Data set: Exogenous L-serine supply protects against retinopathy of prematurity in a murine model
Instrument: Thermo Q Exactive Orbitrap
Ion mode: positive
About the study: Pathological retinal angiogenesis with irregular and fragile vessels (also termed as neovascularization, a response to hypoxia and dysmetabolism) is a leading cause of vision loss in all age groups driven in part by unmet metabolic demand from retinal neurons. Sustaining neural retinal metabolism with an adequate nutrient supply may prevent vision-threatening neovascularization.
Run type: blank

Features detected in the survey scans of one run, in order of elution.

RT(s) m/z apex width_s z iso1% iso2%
498 183.101 6.3e3 73 - - -
498 123.079 5.8e3 14 - - -
499 212.896 7.8e3 115 - - -
499 290.085 6.7e3 14 - - -
499 388.341 6.4e3 42 - - -
499 135.117 6.0e3 50 - - -
499 112.112 6.0e3 40 - - -
501 128.143 6.4e3 26 - - -
502 469.937 7.0e3 110 - - -
502 350.073 6.3e3 10 - - -
502 134.117 5.9e3 27 - - -
502 134.081 5.6e3 12 - - -
505 188.070 3.6e4 18 1 15 -
505 205.097 2.6e4 16 - - -
505 162.076 7.7e3 39 - - -
505 264.040 6.1e3 82 - - -
505 309.226 5.8e3 42 - - -
505 351.071 5.7e3 30 - - -
506 188.128 4.9e4 18 1 14 -
506 122.057 1.2e4 38 - - -
506 78.337 6.6e3 42 - - -
506 74.086 6.5e3 26 - - -
507 122.106 1.1e4 10 - - -
509 105.954 5.3e4 8 - - -
509 84.426 8.7e3 63 - - -
510 145.014 3.7e4 12 - - -
511 211.093 9.0e3 11 - - -
511 127.123 6.8e3 44 - - -
511 200.128 6.5e3 8 - - -
513 92.111 4.7e4 14 - - -
513 184.063 1.6e4 14 - - -
513 284.133 8.6e3 10 - - -
513 121.015 5.7e3 14 - - -
514 214.983 4.8e4 15 - - -
514 169.001 1.2e4 14 - - -
514 224.908 1.2e4 15 - - -
514 174.038 9.7e3 23 - - -
514 183.017 8.8e3 11 - - -
515 141.983 4.3e4 14 - - -
515 194.997 3.1e4 12 - - -
515 164.970 2.9e4 12 - - -
515 180.981 2.1e4 14 - - -
515 181.014 1.7e4 12 - - -
515 188.947 1.3e4 14 - - -
515 155.054 1.2e4 12 - - -
515 167.986 8.7e3 10 - - -
515 191.967 8.3e3 10 - - -
515 117.960 6.0e3 10 - - -
517 186.952 3.6e4 14 - - -
517 165.991 2.2e4 14 - - -
517 115.964 1.7e4 11 - - -
517 216.979 1.7e4 14 - - -
517 184.001 1.6e4 11 - - -
517 166.966 1.4e4 12 - - -
517 158.986 1.2e4 15 - - -
517 202.963 1.1e4 14 - - -
517 143.981 7.2e3 10 - - -
517 185.996 6.4e3 8 - - -
517 211.010 6.3e3 5 - - -
517 173.957 5.7e3 7 - - -
518 144.950 3.6e4 15 - - -
518 156.990 3.4e4 12 - - -
518 208.934 3.4e4 14 - - -
518 200.968 2.6e4 14 - - -
518 222.950 1.7e4 14 - - -
518 230.916 1.4e4 16 - - -
518 210.929 1.4e4 12 - - -
518 164.983 6.7e3 494 - - -
518 347.881 5.8e3 8 - - -
518 172.169 5.6e3 23 - - -
520 187.107 6.3e3 11 - - -
520 189.036 5.8e3 31 - - -
521 111.117 7.3e3 138 - - -
521 183.101 5.9e3 28 - - -
522 109.064 1.7e4 16 - - -
522 150.058 1.3e4 18 - - -
522 177.127 5.7e3 47 - - -
524 100.040 2.2e4 11 - - -
524 213.126 8.3e3 52 - - -
524 83.050 6.6e3 35 - - -
525 165.059 7.2e3 313 - - -
525 473.320 7.0e3 12 - - -
525 125.096 6.7e3 41 - - -
526 93.045 2.6e4 12 - - -
526 128.045 7.0e3 29 - - -
526 127.075 6.1e3 29 - - -
526 176.961 5.8e3 34 - - -
528 96.922 1.2e4 11 - - -
528 140.959 1.1e4 220 - - -
528 191.073 1.0e4 170 - - -
528 122.008 8.3e3 85 - - -
528 225.041 7.6e3 102 - - -
528 304.123 6.9e3 35 - - -
528 436.196 6.9e3 25 - - -
528 196.954 5.9e3 21 - - -
528 116.082 5.8e3 35 - - -
528 147.076 5.6e3 34 - - -
529 82.945 1.2e4 10 - - -
529 279.231 8.5e3 15 - - -
529 184.060 6.1e3 67 - - -
529 200.183 5.7e3 60 - - -
529 292.070 5.6e3 17 - - -
529 388.341 5.6e3 14 - - -
531 80.948 3.7e4 11 - - -
531 224.048 8.3e3 150 - - -
531 168.029 6.8e3 85 - - -
531 200.008 6.5e3 26 - - -
532 166.049 6.2e3 13 - - -
532 139.075 5.7e3 18 - - -
533 244.092 1.4e4 17 - - -
533 347.144 7.7e3 152 - - -
533 187.144 7.2e3 162 - - -
533 343.131 7.0e3 51 - - -
533 122.106 6.9e3 12 - - -
533 252.996 6.7e3 116 - - -
533 104.052 6.3e3 126 - - -
535 105.954 5.3e4 25 - - -
535 353.935 1.0e4 44 - - -
537 78.985 6.8e3 66 - - -
537 152.107 6.8e3 29 - - -
539 345.097 6.9e3 82 - - -
540 208.127 7.3e3 156 - - -
540 212.094 6.1e3 20 - - -
540 395.919 5.9e3 31 - - -
540 172.169 5.8e3 12 - - -
540 341.014 5.6e3 23 - - -
542 84.426 7.0e3 54 - - -
542 173.080 6.7e3 65 - - -
542 147.112 5.7e3 20 - - -
543 145.013 3.9e4 26 - - -
543 323.162 6.9e3 154 - - -
544 167.025 6.9e3 51 - - -
544 141.102 6.1e3 50 - - -
544 150.055 5.9e3 66 - - -
546 284.098 1.6e4 16 - - -
546 322.054 1.2e4 16 - - -
546 202.154 9.7e3 36 - - -
546 244.078 6.7e3 46 - - -
547 306.080 2.9e4 16 - - -
547 266.074 7.3e3 46 - - -
547 146.117 7.0e3 20 - - -
549 73.065 5.9e3 8 - - -
549 151.011 5.9e3 14 - - -
550 164.091 2.7e4 38 - - -
553 326.843 7.1e3 79 - - -
553 174.112 5.8e3 13 - - -
554 145.013 3.8e4 10 - - -
554 144.102 1.4e4 17 - - -
554 78.337 6.5e3 37 - - -
554 421.335 6.4e3 36 - - -
554 88.435 6.3e3 118 - - -
554 350.076 6.1e3 71 - - -
556 324.845 1.4e4 103 - - -
556 174.038 8.6e3 87 - - -
556 169.133 7.5e3 165 - - -
556 473.320 6.2e3 21 - - -
556 196.954 6.2e3 28 - - -
557 95.024 1.4e4 11 - - -
559 145.014 3.2e4 10 - - -
559 113.035 2.3e4 14 - - -
559 146.949 1.5e4 38 - - -
559 231.054 5.9e3 22 - - -
560 178.133 1.8e4 19 - - -
560 255.060 6.0e3 7 - - -
561 199.036 6.4e3 7 - - -
563 240.107 1.1e4 8 - - -
563 187.107 7.5e3 40 - - -
563 350.073 6.0e3 10 - - -
563 93.045 5.6e3 11 - - -
564 225.073 1.0e4 10 - - -
564 139.075 6.2e3 12 - - -
564 127.123 5.9e3 45 - - -
565 316.284 6.1e3 95 - - -
567 230.049 2.4e4 201 - - -
567 241.031 5.6e3 29 - - -
568 351.071 6.1e3 21 - - -
570 212.896 7.6e3 132 - - -
570 118.123 6.3e3 31 - - -
570 123.080 5.7e3 23 - - -
570 225.195 5.7e3 15 - - -
570 107.086 5.6e3 36 - - -
571 132.065 7.0e3 126 - - -
572 102.128 5.2e4 389 - - -
572 113.071 5.0e4 6 - - -
572 126.066 4.9e4 6 - - -
572 85.077 4.8e4 6 - - -
572 89.035 4.8e4 6 - - -
572 213.126 4.6e4 6 - - -
572 115.087 3.5e4 6 - - -
572 154.097 3.2e4 6 - - -
572 146.092 3.1e4 6 - - -
572 170.092 2.9e4 6 - - -
572 103.087 2.8e4 7 - - -
572 136.087 2.8e4 7 - - -
572 156.076 2.8e4 6 - - -
572 87.092 2.7e4 6 - - -
572 127.050 2.7e4 15 - - -
572 170.064 2.7e4 236 - - -
572 74.085 2.6e4 6 - - -
572 88.113 2.5e4 360 - - -
572 138.066 2.4e4 7 - - -
572 158.165 2.4e4 7 - - -
572 99.092 2.0e4 7 - - -
572 141.066 1.9e4 6 - - -
572 129.066 1.9e4 7 - - -
572 143.081 1.9e4 7 - - -
572 193.108 1.6e4 4 - - -
572 210.196 1.3e4 7 - - -
572 184.108 1.2e4 11 - - -
572 195.087 1.2e4 18 - - -
572 155.081 1.1e4 10 - - -
572 160.108 1.1e4 14 - - -
572 156.149 1.1e4 75 - - -
572 133.062 9.9e3 14 - - -
572 126.077 9.8e3 55 - - -
572 148.087 8.9e3 22 - - -
572 134.117 8.9e3 58 - - -
572 134.081 7.4e3 61 - - -
572 151.011 7.1e3 21 - - -
572 182.165 7.0e3 92 - - -
572 194.102 6.8e3 25 - - -
572 296.045 6.4e3 17 - - -
574 144.950 3.8e4 40 - - -
574 141.138 3.5e4 199 - - -
574 146.948 1.7e4 39 - - -
574 122.057 1.4e4 134 - - -
574 244.190 7.1e3 159 - - -
574 169.085 5.8e3 17 - - -
575 122.008 7.2e3 10 - - -
575 341.014 6.4e3 26 - - -
575 200.008 5.9e3 37 - - -
576 265.034 6.5e3 79 - - -
576 300.884 6.5e3 21 - - -
576 177.127 5.6e3 29 - - -
578 318.938 9.3e3 209 - - -
578 292.070 8.2e3 22 - - -
578 388.341 6.5e3 40 - - -
578 109.065 6.3e3 28 - - -
578 198.185 5.6e3 18 - - -
578 265.003 5.6e3 69 - - -
579 278.902 2.0e4 197 - - -
579 166.107 1.7e4 87 - - -
579 275.927 6.4e3 10 - - -
581 240.004 9.5e3 148 - - -
581 264.040 7.1e3 64 - - -
581 204.086 7.0e3 135 - - -
582 145.014 3.6e4 15 - - -
582 184.060 6.8e3 190 - - -
582 153.091 6.1e3 34 - - -
583 122.105 1.3e4 37 - - -
583 400.887 7.3e3 67 - - -
583 129.066 6.7e3 8 - - -
583 126.128 6.0e3 14 - - -
585 105.074 2.2e4 250 - - -
585 282.047 1.7e4 201 - - -
585 78.337 6.4e3 109 - - -
585 351.070 6.1e3 18 - - -
585 274.273 5.8e3 28 - - -
586 234.917 2.4e4 129 - - -
586 240.000 2.4e4 383 - - -
586 288.202 1.5e4 148 - - -
586 189.015 1.5e4 7 - - -
586 322.847 1.1e4 83 - - -
586 436.196 1.1e4 105 - - -
586 196.060 7.2e3 17 - - -
586 174.112 7.1e3 44 - - -
586 105.102 6.1e3 53 - - -
586 84.425 6.0e3 19 - - -
586 183.101 5.9e3 47 - - -
588 210.997 5.1e4 8 - - -
588 282.119 3.1e4 12 - - -
588 167.034 3.0e4 8 - - -
588 138.055 2.5e4 14 - - -
588 121.028 1.3e4 8 - - -
588 226.971 1.2e4 5 - - -
588 232.979 1.1e4 5 - - -
588 210.898 9.4e3 99 - - -
588 144.065 6.8e3 25 - - -
588 150.055 5.9e3 32 - - -
588 314.268 5.7e3 21 - - -
589 77.092 3.5e4 12 - - -
589 150.077 7.4e3 11 - - -
589 332.952 7.3e3 158 - - -
589 273.060 6.9e3 68 - - -
590 124.100 4.5e4 14 - - -
590 145.099 3.3e4 5 - - -
590 333.085 2.3e4 10 - - -
590 211.057 8.5e3 7 - - -
590 355.067 7.8e3 5 - - -
590 165.059 5.8e3 148 - - -
593 122.008 7.0e3 26 - - -
594 145.099 5.3e4 10 - - -
594 136.076 2.5e4 16 - - -
594 165.054 1.7e4 15 - - -
594 123.044 1.1e4 14 - - -
594 96.996 7.8e3 25 - - -
594 119.049 7.0e3 10 - - -
594 147.044 6.6e3 5 - - -
594 134.027 6.1e3 8 - - -
596 130.067 2.1e4 12 - - -
596 127.076 1.4e4 11 - - -
596 191.104 1.2e4 12 - - -
596 98.078 8.5e3 12 - - -
596 95.050 7.6e3 12 - - -
596 78.985 7.1e3 77 - - -
597 174.084 3.6e4 14 - - -
597 148.096 2.1e4 15 - - -
597 200.008 7.0e3 7 - - -
597 124.112 6.7e3 66 - - -
598 243.108 7.7e3 8 - - -
598 84.426 6.5e3 18 - - -
600 175.057 1.3e4 16 - - -
600 826.057 5.9e3 8 - - -
600 184.108 5.9e3 46 - - -
600 123.080 5.7e3 15 - - -
601 236.149 5.0e4 12 - - -
601 101.071 1.4e4 171 - - -
601 352.908 8.2e3 194 - - -
601 173.081 6.7e3 73 - - -
601 226.091 6.1e3 97 - - -
601 316.284 5.7e3 27 - - -
603 220.990 1.3e4 219 - - -
603 122.106 1.2e4 26 - - -
603 154.134 1.1e4 199 - - -
603 111.117 7.8e3 205 - - -
604 303.118 8.0e3 297 - - -
604 134.081 6.3e3 94 - - -
605 74.086 6.2e3 25 - - -
605 420.952 6.1e3 17 - - -
605 126.074 5.7e3 32 - - -
607 173.092 1.1e4 11 - - -
607 420.318 6.8e3 19 - - -
607 115.087 6.2e3 12 - - -
608 229.154 3.2e4 14 - - -
608 89.035 2.0e4 15 - - -
608 395.919 6.4e3 40 - - -
608 447.346 5.9e3 52 - - -
609 200.183 8.3e3 43 - - -
609 299.257 7.8e3 46 - - -
609 290.085 5.8e3 12 - - -
611 178.107 2.6e4 10 - - -
611 227.113 1.2e4 34 - - -
611 185.164 8.0e3 11 - - -
611 160.108 7.5e3 86 - - -
611 388.341 6.8e3 46 - - -
611 343.131 6.4e3 15 - - -
611 721.644 5.7e3 57 - - -
612 144.951 3.4e4 35 - - -
612 348.070 1.5e4 8 - - -
612 146.948 1.5e4 71 - - -
612 122.007 8.0e3 137 - - -
612 187.107 6.2e3 38 - - -
614 231.047 1.8e4 199 - - -
614 212.094 6.1e3 46 - - -
614 231.054 5.7e3 40 - - -
615 219.047 1.7e4 349 - - -
615 143.081 6.4e3 18 - - -
615 96.012 6.3e3 66 - - -
615 304.247 6.2e3 50 - - -
615 356.290 5.7e3 35 - - -
616 145.013 3.2e4 17 - - -
616 283.044 1.3e4 184 - - -
616 169.133 7.5e3 237 - - -
616 96.996 6.2e3 28 - - -
616 142.086 6.0e3 73 - - -
618 293.063 9.7e3 178 - - -
618 196.081 6.5e3 7 - - -
618 183.101 5.7e3 40 - - -
619 146.948 1.2e4 20 - - -
619 83.050 6.3e3 55 - - -
619 380.916 6.0e3 21 - - -
619 259.122 5.9e3 12 - - -
621 84.424 7.4e3 58 - - -
621 278.092 6.1e3 81 - - -
621 192.032 5.9e3 7 - - -
621 200.008 5.8e3 17 - - -
622 122.008 7.7e3 10 - - -
623 213.073 9.0e3 33 - - -
623 162.929 6.5e3 44 - - -
628 348.070 8.1e3 11 - - -
628 115.087 5.9e3 69 - - -
629 385.128 7.3e3 15 - - -
629 266.074 6.3e3 79 - - -
631 78.337 6.0e3 17 - - -
632 400.887 7.4e3 135 - - -
632 100.051 7.2e3 43 - - -
633 162.076 7.9e3 241 - - -
633 225.041 6.2e3 76 - - -
633 265.034 5.6e3 37 - - -
635 108.081 6.7e3 21 - - -
635 260.196 6.5e3 38 - - -
637 97.065 7.6e3 209 - - -
637 350.077 6.5e3 14 - - -
637 200.008 5.9e3 70 - - -
639 277.089 5.3e4 190 - - -
639 144.950 3.2e4 19 - - -
639 245.024 3.1e4 206 - - -
640 148.096 2.6e4 15 - - -
640 250.086 6.3e3 118 - - -
640 397.915 5.6e3 10 - - -
